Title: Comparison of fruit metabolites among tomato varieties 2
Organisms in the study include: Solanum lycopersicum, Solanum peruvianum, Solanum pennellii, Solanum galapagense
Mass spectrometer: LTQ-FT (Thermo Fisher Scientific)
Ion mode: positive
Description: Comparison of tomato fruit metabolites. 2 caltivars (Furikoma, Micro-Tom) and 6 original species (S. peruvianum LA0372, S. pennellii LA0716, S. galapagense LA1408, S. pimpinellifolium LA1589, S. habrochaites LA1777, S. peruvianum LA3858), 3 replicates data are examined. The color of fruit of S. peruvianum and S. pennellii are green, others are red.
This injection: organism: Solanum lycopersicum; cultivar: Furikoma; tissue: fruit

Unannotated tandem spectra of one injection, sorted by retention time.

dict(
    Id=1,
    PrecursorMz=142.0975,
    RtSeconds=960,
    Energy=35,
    masses=[133.113, 125.143, 124.103, 114.023, 98.116, 96.083],
    heights=[6, 12, 68, 33, 100, 11]
)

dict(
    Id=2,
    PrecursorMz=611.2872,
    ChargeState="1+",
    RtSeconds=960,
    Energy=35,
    masses=[579.279, 578.673, 450.232, 449.252, 448.251, 438.133, 399.241, 398.257, 397.255, 370.255, 369.173, 367.241, 366.186, 195.180],
    heights=[40, 8, 100, 62, 16, 13, 80, 64, 35, 7, 9, 11, 9, 13]
)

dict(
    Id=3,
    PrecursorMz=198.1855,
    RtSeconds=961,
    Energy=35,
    masses=[181.211, 142.187, 135.111, 125.123, 121.083, 110.113, 109.104, 107.118, 95.080, 83.037, 81.091, 72.093],
    heights=[7, 8, 9, 17, 54, 5, 15, 59, 46, 100, 56, 22]
)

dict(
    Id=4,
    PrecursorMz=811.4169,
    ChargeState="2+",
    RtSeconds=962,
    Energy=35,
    masses=[1222.500, 1166.547, 1165.542, 1164.480, 1066.462, 793.591, 789.065, 788.316, 737.475, 736.779, 722.830, 681.031, 680.263, 666.241],
    heights=[8, 5, 22, 8, 6, 11, 9, 17, 32, 100, 11, 9, 54, 12]
)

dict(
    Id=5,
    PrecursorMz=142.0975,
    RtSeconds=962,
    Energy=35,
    masses=[125.090, 124.090, 118.968, 114.020, 100.055, 98.036],
    heights=[16, 31, 5, 11, 5, 100]
)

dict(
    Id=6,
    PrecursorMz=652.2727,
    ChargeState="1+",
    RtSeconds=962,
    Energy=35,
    masses=[634.208, 515.203, 322.154, 283.121],
    heights=[100, 4, 5, 12]
)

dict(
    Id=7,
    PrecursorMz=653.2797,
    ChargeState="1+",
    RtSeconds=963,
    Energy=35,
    masses=[635.236, 284.172, 283.150],
    heights=[100, 5, 5]
)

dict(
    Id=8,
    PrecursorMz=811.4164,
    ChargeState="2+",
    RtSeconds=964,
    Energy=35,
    masses=[1222.500, 1166.579, 1165.523, 1164.583, 1066.543, 995.354, 793.602, 788.555, 736.964, 736.321, 728.020, 722.972, 680.398, 666.473],
    heights=[8, 5, 18, 8, 7, 5, 7, 22, 100, 12, 4, 14, 55, 13]
)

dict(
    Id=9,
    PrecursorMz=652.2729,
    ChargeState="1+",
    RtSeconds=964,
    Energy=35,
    masses=[634.244, 322.280, 283.143],
    heights=[100, 5, 12]
)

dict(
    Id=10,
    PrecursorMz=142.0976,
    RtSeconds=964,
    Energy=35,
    masses=[139.052, 125.138, 123.951, 114.156, 101.128, 100.092, 98.056, 95.893],
    heights=[4, 28, 36, 24, 4, 12, 100, 16]
)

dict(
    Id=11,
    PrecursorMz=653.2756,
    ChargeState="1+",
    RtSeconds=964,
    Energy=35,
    masses=[635.279, 284.064, 283.121],
    heights=[100, 7, 8]
)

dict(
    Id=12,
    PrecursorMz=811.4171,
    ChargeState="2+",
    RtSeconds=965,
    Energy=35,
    masses=[1222.535, 1166.478, 1165.520, 1164.498, 1066.413, 802.153, 793.647, 788.545, 737.472, 736.811, 728.180, 722.878, 680.353, 666.356],
    heights=[9, 6, 19, 11, 7, 6, 12, 19, 34, 100, 6, 20, 66, 14]
)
